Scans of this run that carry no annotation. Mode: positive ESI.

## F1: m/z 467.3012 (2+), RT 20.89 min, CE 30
Product m/z;Int.
73.0292;140
80.0553;97
87.0447;79
89.0606;999
91.5925;229
102.0681;83
124.0811;118
133.0864;759
146.0936;71
177.1132;312
199.1253;82
221.1397;106
265.4299;70
472.8849;59
476.3357;62
671.9714;66
726.4418;61
791.3269;65

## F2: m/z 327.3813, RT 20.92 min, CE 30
Product m/z;Int.
71.0866;25
98.9848;999
116.9947;23
122.9251;118
159.0425;58
174.9919;136
192.0400;22
226.0148;21
239.0954;35
263.8759;31
281.8870;27
283.7905;21
323.3463;28
327.3814;384

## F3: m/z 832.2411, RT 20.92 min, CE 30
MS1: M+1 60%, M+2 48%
Product m/z;Int.
112.0241;452
167.0560;568
239.0954;799
276.9466;489
299.0626;999
305.6692;487
355.0695;846
586.2392;478
786.3928;502

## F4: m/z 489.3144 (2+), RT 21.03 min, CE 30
Product m/z;Int.
73.5676;107
76.8024;104
82.2794;119
84.2111;140
87.0444;204
89.0607;959
91.5921;531
91.5975;121
100.1363;123
107.8811;111
112.5180;108
122.9247;197
133.0864;999
192.9888;155
193.2460;136
928.0874;164

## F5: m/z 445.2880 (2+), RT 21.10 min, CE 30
Product m/z;Int.
73.0293;118
80.0550;109
87.0445;160
89.0605;999
91.5944;236
102.0681;133
107.3342;80
116.9853;78
131.9682;92
133.0862;868
155.1000;91
177.1122;382
203.1277;118
295.5009;81
359.0266;107
399.4738;89
535.7626;84
644.4135;89

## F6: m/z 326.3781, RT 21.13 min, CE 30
Product m/z;Int.
98.9848;999
122.9248;26
159.0419;61
174.9929;115
200.8035;21
218.0324;20
326.3782;745

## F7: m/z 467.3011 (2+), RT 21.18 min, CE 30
Product m/z;Int.
73.0291;108
80.0552;160
87.0446;141
89.0607;999
91.5902;230
102.0681;145
122.9243;98
124.0813;181
133.0861;856
134.0894;67
136.7877;84
155.0998;105
157.9945;85
177.1128;320
361.3712;78
365.2119;79
774.8770;89
897.8003;98

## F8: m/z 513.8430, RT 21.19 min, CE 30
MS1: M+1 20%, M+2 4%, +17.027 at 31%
Product m/z;Int.
63.6206;303
73.6126;280
77.4804;301
91.5917;999
93.7575;326
127.7370;338
128.4310;352
133.4009;362
142.7457;400
167.5754;308
229.1396;372
339.7305;387
343.5997;354

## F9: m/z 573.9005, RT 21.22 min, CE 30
Product m/z;Int.
73.2759;179
91.5926;999
145.1945;185
216.4253;192
454.2803;197

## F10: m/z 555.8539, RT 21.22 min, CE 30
Product m/z;Int.
51.5101;195
58.8450;210
77.2428;206
86.1401;199
87.2433;218
89.5101;214
89.7669;213
91.5929;999
100.4683;232
154.0552;226
203.8235;266
265.8383;258

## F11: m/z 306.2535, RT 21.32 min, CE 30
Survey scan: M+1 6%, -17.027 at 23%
Product m/z;Int.
69.0707;373
70.0741;158
71.0500;24
111.1175;999
112.1208;804
113.1240;75
199.1700;33
200.1732;79
201.1755;22

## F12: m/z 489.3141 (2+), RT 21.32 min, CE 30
Product m/z;Int.
73.0290;131
80.0551;186
87.0447;235
89.0606;999
91.5946;143
102.0679;168
122.9252;155
133.0865;896
151.8190;127
161.6613;139
177.1124;299
179.9962;123
216.9217;140
283.1758;150
309.4173;143
576.5490;142
637.5847;135
870.7524;140

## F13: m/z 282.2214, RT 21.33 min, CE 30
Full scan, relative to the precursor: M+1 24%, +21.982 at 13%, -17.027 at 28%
Product m/z;Int.
79.9087;58
90.9774;110
109.0178;61
132.1507;63
150.0275;78
225.0443;83
274.8845;70
282.2219;999

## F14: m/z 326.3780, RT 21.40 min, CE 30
Product m/z;Int.
98.9848;999
112.8963;35
116.9955;27
122.9250;22
159.0426;40
174.9922;138
326.3786;248

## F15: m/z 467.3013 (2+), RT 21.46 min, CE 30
Product m/z;Int.
73.0290;124
80.7621;55
87.0448;147
89.0606;999
91.5929;244
102.0681;67
107.0710;57
133.0863;602
177.1123;290
185.9353;56
221.1385;100
375.8639;60
498.4586;77
787.7429;72

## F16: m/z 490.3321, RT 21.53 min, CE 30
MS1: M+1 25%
Product m/z;Int.
71.9304;191
73.0098;187
73.0292;164
89.0605;979
104.9554;201
115.8542;203
133.0863;477
180.8083;241
224.2785;205
311.1663;220
329.1761;999
330.1835;286
347.1887;637
371.2225;243

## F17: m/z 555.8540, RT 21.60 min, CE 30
Product m/z;Int.
52.9308;627
320.0913;806
340.3368;796
477.0449;872
540.1807;999

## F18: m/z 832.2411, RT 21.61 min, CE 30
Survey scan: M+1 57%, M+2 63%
Product m/z;Int.
91.0581;897
186.8519;494
207.8682;498
239.0941;885
285.0109;576
299.0600;999
355.0704;984
356.0669;471
511.7117;465

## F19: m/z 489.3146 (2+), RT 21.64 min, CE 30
Product m/z;Int.
69.7098;89
87.0446;178
89.0606;999
91.5901;181
91.5950;207
102.0683;160
122.9251;174
133.0861;950
155.0995;105
177.1130;301
217.6190;97
221.1374;148
234.1317;88
344.2404;109
617.0602;107
656.1219;120
742.1598;104
792.7276;110

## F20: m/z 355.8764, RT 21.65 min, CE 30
Product m/z;Int.
69.0705;346
161.0962;567
229.2722;416
249.1865;999

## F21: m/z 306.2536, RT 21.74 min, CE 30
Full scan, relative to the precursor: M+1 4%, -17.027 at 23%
Product m/z;Int.
55.0551;23
69.0707;390
70.0741;166
71.0498;26
111.1174;999
112.1208;839
113.1241;86
199.1694;37
200.1730;79
201.1758;23

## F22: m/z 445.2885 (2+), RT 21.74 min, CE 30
Product m/z;Int.
69.4685;74
80.0552;81
87.0447;159
89.0605;999
91.5888;135
91.5950;244
102.0683;111
124.0809;117
127.1079;78
133.0863;785
149.0451;85
149.1157;99
155.0998;94
177.1125;337
199.1267;104
275.3261;93
312.3973;92
730.2264;101

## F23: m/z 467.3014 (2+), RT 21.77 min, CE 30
Product m/z;Int.
73.0290;141
80.0551;113
87.0447;130
89.0606;999
91.5939;144
106.9514;72
133.0862;751
139.9992;73
155.0992;76
177.1125;280
201.0705;71
221.1386;97
223.4656;80
262.4069;74
270.3298;75
363.8997;80
821.8527;93
875.8098;99

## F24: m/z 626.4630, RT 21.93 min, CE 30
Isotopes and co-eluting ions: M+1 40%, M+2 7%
Product m/z;Int.
96.8541;198
117.9351;242
151.8524;212
265.1596;260
393.3524;750
411.3646;999
429.3706;476
430.3749;289
533.4122;272
609.3685;300

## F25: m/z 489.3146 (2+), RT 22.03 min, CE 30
Product m/z;Int.
71.6638;89
73.0287;153
78.2746;98
80.0552;144
81.9305;98
87.0447;133
89.0605;999
91.5897;228
91.5954;220
102.0677;195
111.9713;99
122.9252;142
133.0862;707
177.1121;252
178.9866;97
713.9501;137

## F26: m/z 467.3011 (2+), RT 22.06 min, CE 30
Product m/z;Int.
73.0290;106
80.0552;77
87.0445;157
89.0607;999
91.5895;158
91.5953;159
102.0678;99
124.0812;118
133.0864;858
139.9164;70
177.1124;303
221.1399;93
307.9118;72
365.3985;77
428.4714;72
499.9265;81
619.8738;76
738.8379;77

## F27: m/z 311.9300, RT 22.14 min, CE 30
Product m/z;Int.
57.0708;868
69.0706;905
70.0742;408
71.0860;436
81.0705;362
83.0863;541
84.0895;392
91.0548;386
95.0864;431
97.1015;999
111.0812;486
111.1178;384
114.0915;374
149.0238;567
248.9011;897
266.9113;629
276.2765;599
294.2880;519

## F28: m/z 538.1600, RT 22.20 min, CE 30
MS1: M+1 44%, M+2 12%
Product m/z;Int.
64.9135;86
76.9814;86
91.0580;337
124.9918;89
149.0451;224
167.0559;600
194.8225;96
225.0434;130
239.0933;138
273.0988;90
299.0620;999
300.0628;656
301.0585;723
302.0582;138
344.9751;121
345.9785;100
361.0268;105
417.0397;128

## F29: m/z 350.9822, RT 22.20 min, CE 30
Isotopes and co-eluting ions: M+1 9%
Product m/z;Int.
57.0708;952
59.9794;860
79.0066;839
97.1017;957
102.0891;824
112.1279;921
166.8575;886
214.0831;972
265.7090;970
275.2736;999
276.8743;893
277.8788;987

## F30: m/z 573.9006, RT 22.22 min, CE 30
Product m/z;Int.
147.0692;864
187.1295;816
204.0638;744
248.2072;874
563.9001;999

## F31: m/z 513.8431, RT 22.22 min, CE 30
Product m/z;Int.
54.7033;396
64.2167;400
69.2184;468
76.7501;379
80.3868;527
81.7240;437
91.5903;847
91.5958;999
96.8443;462
109.8473;444
153.4238;493
285.4796;498
298.1696;564
509.9583;500

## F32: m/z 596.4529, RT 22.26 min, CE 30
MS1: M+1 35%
Product m/z;Int.
159.1179;346
211.2593;315
351.7357;370
381.3532;999
399.3633;937
425.9752;345
573.8012;384

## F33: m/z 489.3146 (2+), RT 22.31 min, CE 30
Product m/z;Int.
73.0292;136
75.3114;110
80.0555;173
87.0446;145
89.0606;999
89.3562;128
91.5899;396
91.5960;251
102.0684;143
102.7665;134
124.0809;138
133.0867;814
172.3010;152
177.1123;235
181.8264;136
199.1252;172
207.0798;122
230.9974;137

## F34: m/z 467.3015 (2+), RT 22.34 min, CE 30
Product m/z;Int.
80.0552;65
85.7804;60
89.0606;999
91.5945;250
95.8470;66
102.0683;125
116.4754;62
124.0815;107
131.0716;67
133.0863;776
177.1122;215
270.3478;80
353.4662;92
485.4545;80
707.5743;83

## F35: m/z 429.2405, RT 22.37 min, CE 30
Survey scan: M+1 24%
Product m/z;Int.
62.9159;847
105.9156;999
137.0480;928
173.0266;921

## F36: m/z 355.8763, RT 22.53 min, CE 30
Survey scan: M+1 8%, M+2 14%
Product m/z;Int.
51.2944;250
72.6674;319
73.2737;285
91.5922;846
118.7271;283
249.1843;999

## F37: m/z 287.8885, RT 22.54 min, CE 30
Product m/z;Int.
55.0551;25
69.0707;527
70.0740;38
71.0498;25
111.1174;999
112.1207;119
199.1695;22

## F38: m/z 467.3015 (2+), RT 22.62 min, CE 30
Product m/z;Int.
73.0289;114
78.7872;78
80.0555;95
87.0449;112
89.0605;999
91.5930;189
102.0680;136
124.0814;128
133.0864;877
155.0990;125
177.1123;274
221.1385;88
312.0919;85
419.1937;74
632.0812;80
726.6080;83
915.8516;76
918.0516;96

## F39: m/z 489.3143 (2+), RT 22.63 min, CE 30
Product m/z;Int.
73.0292;159
74.2188;88
80.0554;106
87.0447;152
89.0606;999
91.2860;78
91.5902;161
91.5958;199
122.9249;177
123.2985;79
133.0864;617
139.9132;81
155.0987;110
177.1126;270
201.8844;90
356.8214;83
629.0917;100
815.2960;103

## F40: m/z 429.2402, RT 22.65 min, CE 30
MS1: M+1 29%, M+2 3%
Product m/z;Int.
110.0351;999
171.8499;833
247.8838;770
293.0609;925

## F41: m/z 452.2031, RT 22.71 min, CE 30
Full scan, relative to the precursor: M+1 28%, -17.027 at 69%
Product m/z;Int.
57.0345;168
59.0676;96
59.0848;126
74.9987;121
75.0451;585
93.0555;999
132.0448;230
269.0932;146
343.1301;141
417.1634;178

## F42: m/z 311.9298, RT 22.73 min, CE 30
Product m/z;Int.
91.0549;551
248.9017;999
266.9114;887
285.0222;384

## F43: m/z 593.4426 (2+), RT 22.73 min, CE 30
Product m/z;Int.
89.0604;999
91.5883;230
91.5935;885
97.1021;167
106.4588;175
133.0863;727
141.5181;149
266.3207;161
377.8818;163
557.6535;197
572.0433;197
660.2792;191

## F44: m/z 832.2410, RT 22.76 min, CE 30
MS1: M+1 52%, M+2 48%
Product m/z;Int.
63.0248;252
84.0662;262
91.0578;996
149.9957;329
167.0551;522
169.9685;296
239.0948;544
285.0099;623
299.0637;719
335.3609;351
355.0702;999
535.8360;345
594.1132;355

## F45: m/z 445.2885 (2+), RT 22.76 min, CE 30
Product m/z;Int.
73.0290;190
80.0555;61
87.0447;94
89.0606;999
91.5920;241
98.8427;59
102.0682;111
112.5074;62
122.9255;64
124.0812;78
133.0864;908
146.0943;71
177.1122;335
203.1276;82
221.1396;71
359.0296;165
413.1409;63
619.2471;65

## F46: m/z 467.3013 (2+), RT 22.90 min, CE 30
Product m/z;Int.
73.0292;97
80.0555;184
87.0446;161
89.0607;999
90.6902;55
91.5911;201
93.2346;57
102.0682;109
106.3810;56
124.0814;86
133.0864;872
154.2927;58
177.1119;297
199.1258;97
221.1400;81
353.9971;60
566.8788;66
706.2180;86

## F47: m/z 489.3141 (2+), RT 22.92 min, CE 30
Product m/z;Int.
80.0551;106
87.0447;146
89.0606;999
91.5903;200
91.5962;215
94.9386;85
121.1687;93
122.9253;111
124.0815;132
133.0864;703
177.1124;313
267.5399;87
283.6126;99
384.5595;101
626.2476;112
676.7864;109

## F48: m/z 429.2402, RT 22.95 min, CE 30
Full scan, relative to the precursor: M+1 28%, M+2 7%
Product m/z;Int.
66.0108;716
90.9772;999
194.2263;803
238.8986;906
305.7612;888

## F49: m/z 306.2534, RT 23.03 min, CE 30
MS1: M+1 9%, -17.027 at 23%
Product m/z;Int.
69.0708;353
70.0741;156
71.0499;28
111.1174;999
112.1207;827
113.1241;82
199.1700;33
200.1729;73
201.1751;20

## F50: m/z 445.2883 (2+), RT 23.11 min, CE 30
Product m/z;Int.
68.3144;63
80.0554;96
87.0451;73
89.0605;999
91.5930;194
102.0682;104
106.1510;82
121.6267;65
125.2037;65
133.0863;666
177.1125;295
203.1280;72
221.1379;73
249.1958;63
261.1587;64
359.0299;104
365.6122;83
416.7968;66

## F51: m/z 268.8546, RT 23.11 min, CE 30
Product m/z;Int.
89.0240;342
122.9249;999
125.0965;662
167.0560;449

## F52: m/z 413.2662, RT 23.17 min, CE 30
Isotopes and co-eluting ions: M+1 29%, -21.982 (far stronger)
Product m/z;Int.
148.9648;450
210.8945;510
251.0023;535
269.0134;999

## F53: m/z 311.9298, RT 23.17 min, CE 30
Product m/z;Int.
63.0326;360
76.9706;424
90.9770;449
91.0546;793
98.9200;500
149.0244;714
162.8008;495
248.9016;999
251.0476;800
266.9111;765
291.2795;448

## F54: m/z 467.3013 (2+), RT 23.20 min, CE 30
Product m/z;Int.
73.0292;99
73.5337;58
80.0553;144
87.0444;157
89.0605;999
91.5926;531
102.0683;115
117.2551;71
122.0833;62
124.0811;69
133.0863;844
177.1127;190
239.7900;64
283.1792;68
548.3923;83
554.1246;75
620.6796;74
876.8021;78

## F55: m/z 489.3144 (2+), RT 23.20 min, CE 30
Product m/z;Int.
73.0290;70
74.0063;65
80.0551;146
87.0447;146
89.0605;999
91.5910;254
91.5966;130
124.0810;99
132.9322;66
133.0862;988
146.0942;108
177.1125;183
191.5314;61
199.1256;123
275.1706;72
416.2726;67
649.9651;85
927.0740;83

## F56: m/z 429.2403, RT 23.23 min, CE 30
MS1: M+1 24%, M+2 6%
Product m/z;Int.
52.7964;227
90.9773;326
91.5941;999
120.7977;277
126.4030;241

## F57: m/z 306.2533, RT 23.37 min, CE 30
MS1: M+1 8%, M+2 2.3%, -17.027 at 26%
Product m/z;Int.
69.0707;382
70.0741;163
71.0499;25
111.1175;999
112.1208;819
113.1239;76
199.1693;35
200.1730;77
201.1751;21

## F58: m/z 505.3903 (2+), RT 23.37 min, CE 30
Product m/z;Int.
85.1021;190
89.0604;999
91.5894;243
91.5953;359
100.8417;129
102.0681;212
122.9252;167
133.0863;873
177.1131;342
274.1988;164
288.0912;147
295.7911;142
308.9084;174
609.6669;163
685.4269;180
866.0226;173
974.4824;182

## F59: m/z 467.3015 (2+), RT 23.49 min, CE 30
Product m/z;Int.
73.0291;98
77.2443;61
80.0555;123
87.0448;72
89.0605;999
91.5927;144
102.0681;189
120.9088;64
120.9251;61
133.0865;859
134.0898;70
155.7496;69
177.1128;252
283.1748;82
362.0230;63
533.1955;70
629.4388;80
842.1013;84

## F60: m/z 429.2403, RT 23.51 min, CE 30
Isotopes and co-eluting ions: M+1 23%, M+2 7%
Product m/z;Int.
55.0835;246
58.8503;295
64.8140;351
91.5906;999
93.2494;285
93.4538;276
121.3578;385
157.8310;332
185.8028;330
205.5425;352
277.6254;344

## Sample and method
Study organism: Reticulitermes speratus
Instrument: Q Exactive
Sample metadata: organism: Reticulitermes speratus; tissue: Queen food; isolate: QF_MT548
Accession: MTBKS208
